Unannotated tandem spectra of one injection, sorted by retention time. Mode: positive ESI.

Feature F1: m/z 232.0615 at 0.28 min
       mz        RA
===================
  217.120         7
  175.122         6
  156.139         9
  150.063         6
  144.998       100
  136.115         5
  128.111        53
  114.098        12
  110.074        12
  104.076        13
  100.077        49
   84.082        12
   82.056        10
   68.050        16

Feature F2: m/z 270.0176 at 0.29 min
       mz        RA
===================
  248.032         7
  233.074         7
  232.067       100
  210.086        84
  179.119         7
  162.058         5
  149.018         5
  135.006        43
  123.015        11
   96.925        11
   89.080         6
   70.067        10

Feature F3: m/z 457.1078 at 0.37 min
       mz        RA
===================
  254.042         9
  250.033        12
  248.036       100
  232.061        12

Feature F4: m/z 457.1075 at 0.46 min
       mz        RA
===================
  254.042         6
  250.034        13
  248.035       100
  232.062        11

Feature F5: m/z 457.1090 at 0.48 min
       mz        RA
===================
  250.033        20
  248.034       100
  232.061        10
   86.095         4

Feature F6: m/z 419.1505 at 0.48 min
       mz        RA
===================
  254.043         8
  232.061        44
  212.075        13
  210.079       100

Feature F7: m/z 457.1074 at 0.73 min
       mz        RA
===================
  250.033        11
  248.034       100
  232.061        14
  210.078         6

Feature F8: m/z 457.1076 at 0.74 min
       mz        RA
===================
  250.034         9
  248.036       100
  232.063        13
  210.079        11
  173.132         4

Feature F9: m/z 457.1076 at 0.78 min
       mz        RA
===================
  250.034        13
  248.036       100
  232.062        13
  184.106         5

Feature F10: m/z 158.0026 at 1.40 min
       mz        RA
===================
   98.980        11
   84.081        17
   79.021       100
   63.998        20

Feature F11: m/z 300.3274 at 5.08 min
       mz        RA
===================
  300.327        62
  241.235        19
  240.232       100
  183.176        14

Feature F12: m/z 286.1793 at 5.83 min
       mz        RA
===================
  286.180       100
  226.124         6
  212.109        13
  198.092        45
  186.087         8
  184.075        21
  172.075        23
  162.054        10
  159.068        26
  144.044        15
  139.006        10
  132.046         5
   83.088         6

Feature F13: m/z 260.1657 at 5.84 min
       mz        RA
===================
  260.164       100
  175.062        58
  159.066         6
  130.064         4

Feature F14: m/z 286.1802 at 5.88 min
       mz        RA
===================
  286.180       100
  268.172         2
  212.105         5
  202.085         2
  198.091        41
  184.075        25
  175.064         6
  174.054         3
  172.075         7
  162.056         6
  159.067        17
  156.079         3
  146.059         2
  144.045         5
  132.050         2
  130.066         2

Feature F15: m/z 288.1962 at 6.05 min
       mz        RA
===================
  288.195       100
  270.188         4
  200.105         2
  186.091        11
  172.076        12
  162.055        10
  159.068        52
  144.052         3
  118.051         2

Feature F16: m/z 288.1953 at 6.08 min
       mz        RA
===================
  288.197       100
  270.185         2
  200.109         2
  186.092        10
  175.062         4
  172.076         9
  162.056        10
  159.068        38
  144.045         5

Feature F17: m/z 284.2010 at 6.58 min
       mz        RA
===================
  284.202       100
  184.075        35
  173.085        10
  159.066        22
  135.089         5
  131.087         5
   96.076         6

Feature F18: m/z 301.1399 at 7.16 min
       mz        RA
===================
  301.139        49
  299.225        27
  271.108        18
  214.092        16
  200.108        28
  186.053        22
  172.075        71
  159.068       100

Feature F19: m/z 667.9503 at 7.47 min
       mz        RA
===================
  666.071         6
  540.884         5
  454.841         4
  357.248         4
  336.928         8
  278.911         5
  221.083         5
  218.980         5
  200.951        11
  190.946         5
  187.038         5
  184.074       100
  135.003        15
   83.088         6

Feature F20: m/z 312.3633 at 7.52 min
       mz        RA
===================
  312.362       100
  296.332         4
  147.117         4
  135.002        16
   71.087         4

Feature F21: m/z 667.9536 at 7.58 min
       mz        RA
===================
  548.901         5
  542.208         5
  479.103         4
  394.981         5
  315.003         5
  242.941         6
  200.952        16
  184.072       100
  135.000         8
  124.999         8

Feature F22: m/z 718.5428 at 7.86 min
       mz        RA
===================
  646.861         4
  579.521        14
  577.520       100
  575.506        17
  419.255         4
  378.916         5
  339.288        11
  243.949         7
  200.954        11
  163.162         4
  137.132         6
  109.098         7
   81.070         5

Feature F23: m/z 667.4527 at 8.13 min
       mz        RA
===================
  530.376         5
  398.070         4
  377.257         4
  311.297         8
  283.263         7
  258.995         7
  235.126         5
  200.950        16
  184.074       100
  135.001         9
   86.100         6

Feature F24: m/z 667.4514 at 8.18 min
       mz        RA
===================
  667.451        10
  445.876         4
  311.291         7
  270.973         5
  218.976         7
  214.970         5
  184.072       100
  135.003         5
   86.095         9

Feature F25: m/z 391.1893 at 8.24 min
       mz        RA
===================
  391.189       100
  389.308         7
  223.002        10
  150.979         7
   93.063         5

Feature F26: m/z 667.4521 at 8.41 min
       mz        RA
===================
  613.364         5
  535.993         5
  397.166         5
  341.198         5
  337.235         5
  326.905         6
  311.297        11
  270.973         5
  226.950        10
  200.948         7
  185.077         6
  184.074       100
  158.963         8
  135.002        13
  124.999         7
   64.977         7

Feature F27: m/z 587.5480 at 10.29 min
       mz        RA
===================
  587.550       100
  585.429         4
  580.384         1
  529.470         1
  383.215         1
  362.928         1
  315.032         1
  283.266         2
  270.984         1
  230.111         1
  211.094         1
  200.951         2
  135.001         2

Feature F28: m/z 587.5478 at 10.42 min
       mz        RA
===================
  585.479       100
  519.279        29
  375.177        20
  359.175        21
  327.200        20
  315.006        30
  307.326        24
  272.986        27
  252.131        26
  220.894        23
  200.957        33
  135.006        31

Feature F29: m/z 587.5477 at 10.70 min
       mz        RA
===================
  587.547       100
  585.878         2
  585.561         2
  585.472         2
  584.983         2
  521.381        29
  377.273         5
  355.283         6
  342.994         1
  327.252         5
  245.980         2
  241.263         1
  226.952         2
  200.951         3
  182.082         1
  163.069         1
  135.002         2
   90.976         2

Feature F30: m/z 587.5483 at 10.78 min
       mz        RA
===================
  587.553       100
  585.533         3
  585.444         3
  521.385        10
  438.216         1
  401.268         1
  385.183         1
  349.236         1
  333.059         1
  327.254         2
  316.050         1
  270.978         1
  259.064         1
  230.968         1
  200.957         1
  165.090         1
  159.984         1
  154.099         1
  135.005         3
  107.966         1

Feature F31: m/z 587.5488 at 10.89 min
       mz        RA
===================
  587.545       100
  585.484         1
  554.375         1
  521.375         4
  495.249         1
  390.189         1
  360.985         1
  352.910         1
  330.185         1
  262.222         1
  247.058         2
  200.956         1
  179.068         2
  175.108         1
  163.075         1
  135.002         4
  123.041         2
   78.977         2

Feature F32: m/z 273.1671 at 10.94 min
       mz        RA
===================
  256.260        79
  201.102        52
  159.065        74
  148.084       100
  106.087        51
  100.072        84
   81.042        47

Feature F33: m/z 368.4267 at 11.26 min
       mz        RA
===================
  368.425       100
  324.327        11
  302.215         3
  283.165         2
  200.950         3
  163.030         2
  152.037         2
   60.085         3

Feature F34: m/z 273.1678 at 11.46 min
       mz        RA
===================
  273.166       100
  256.260         6
  230.136        12
  175.061        10
  148.085         6

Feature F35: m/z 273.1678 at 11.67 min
       mz        RA
===================
  273.166       100
  257.272         5
  230.137         7
  158.077         7
  149.073         4

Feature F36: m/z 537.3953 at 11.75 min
       mz        RA
===================
  537.393       100
  504.822         1
  449.293         1
  441.221         1
  369.211         1
  313.155         1
  284.342         1
  282.284         1
  200.953        11
  158.966         1
  136.008         1
  104.997         1

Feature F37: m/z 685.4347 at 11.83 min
       mz        RA
===================
  685.430       100
  683.425         1

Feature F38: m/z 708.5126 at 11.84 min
       mz        RA
===================
  664.453        40
  663.450        90
  609.394         6
  608.390        38
  607.386       100
  552.326        26
  551.324        76
  496.266        20
  495.263        60
  439.201         8

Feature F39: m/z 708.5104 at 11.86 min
       mz        RA
===================
  665.460        11
  664.455        41
  663.452        95
  607.390       100
  553.333         5
  552.331        22
  551.327        82
  497.271         5
  495.265        69
  439.205        12

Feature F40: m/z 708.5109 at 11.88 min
       mz        RA
===================
  708.516         4
  665.463        10
  664.459        46
  663.455        93
  608.396        36
  607.392       100
  553.336         7
  552.333        30
  551.330        95
  495.267        68
  439.203         9

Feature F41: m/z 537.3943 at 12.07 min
       mz        RA
===================
  537.395       100
  535.468         2
  523.274         1
  497.278         2
  405.325         1
  397.180         1
  369.211         2
  314.012         2
  282.279         2
  256.252         2
  221.116         3
  200.952        29
  158.963         1
  135.007         5
   64.977         4

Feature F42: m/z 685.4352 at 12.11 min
       mz        RA
===================
  685.433       100
  683.446         1
  655.423         1
  650.903         1
  580.332         1
  571.549         1
  487.344         1
  446.914         1
  411.196         1
  392.929         1
  339.098         1
  270.980         1
  244.979         1
  226.952         1
  158.965         2

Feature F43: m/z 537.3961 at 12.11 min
       mz        RA
===================
  537.392       100
  535.455         2
  498.278         2
  490.299         1
  467.204         2
  400.275         2
  336.920         2
  299.304         1
  282.284         2
  268.939         2
  256.265         2
  226.954         3
  220.947         2
  219.063         2
  200.952        22
  132.991         5

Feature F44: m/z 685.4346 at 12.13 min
       mz        RA
===================
  685.434       100
  683.438         2
  669.732         1
  649.913         1
  618.829         1
  579.838         1
  514.889         1
  422.884         1
  416.987         1
  411.897         1
  371.187         1
  309.162         1
  297.279         1
  269.112         1
  244.844         1
  235.128         1
  226.953         2
  216.925         1
  158.965         3
  135.005         2
   94.954         1

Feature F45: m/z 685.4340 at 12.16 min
       mz        RA
===================
  685.433       100
  683.594         1
  683.453         1
  676.651         1
  644.426         1
  578.963         1
  547.858         1
  462.892         1
  425.909         1
  385.193         2
  329.019         1
  307.183         1
  240.967         1
  226.952         4
  200.951         3
  158.962         4
  139.073         1
  134.019         1

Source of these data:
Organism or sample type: Pseudomonas aeruginosa
Instrument: impact HD
Study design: Seven Pseudomonas aeruginosa strains (two lab strains and five cystic fibrosis clinical isolates) were grown in dialyzed mucin artificial sputum medium (SCFM2) and profiled by LC-MS/MS. The aim was to compare secondary metabolite production across strains, such as acyl putrescines, rhamnolipids and phenazines.
Preparation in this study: Static 48 h culture at 37 C in SCFM2; extracted with ethyl acetate:methanol, resuspended in methanol; Kinetex C18 UPLC, 9 min water-acetonitrile gradient, Bruker maXis II qTOF, positive ESI data-dependent MS/MS.
Run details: origin: cystic fibrosis clinical isolate; medium: dialyzed bovine submaxillary mucin SCFM2 artificial sputum medium; extract: ethyl acetate:methanol 1:1; strain: SH1B; time: 48 h
Dataset: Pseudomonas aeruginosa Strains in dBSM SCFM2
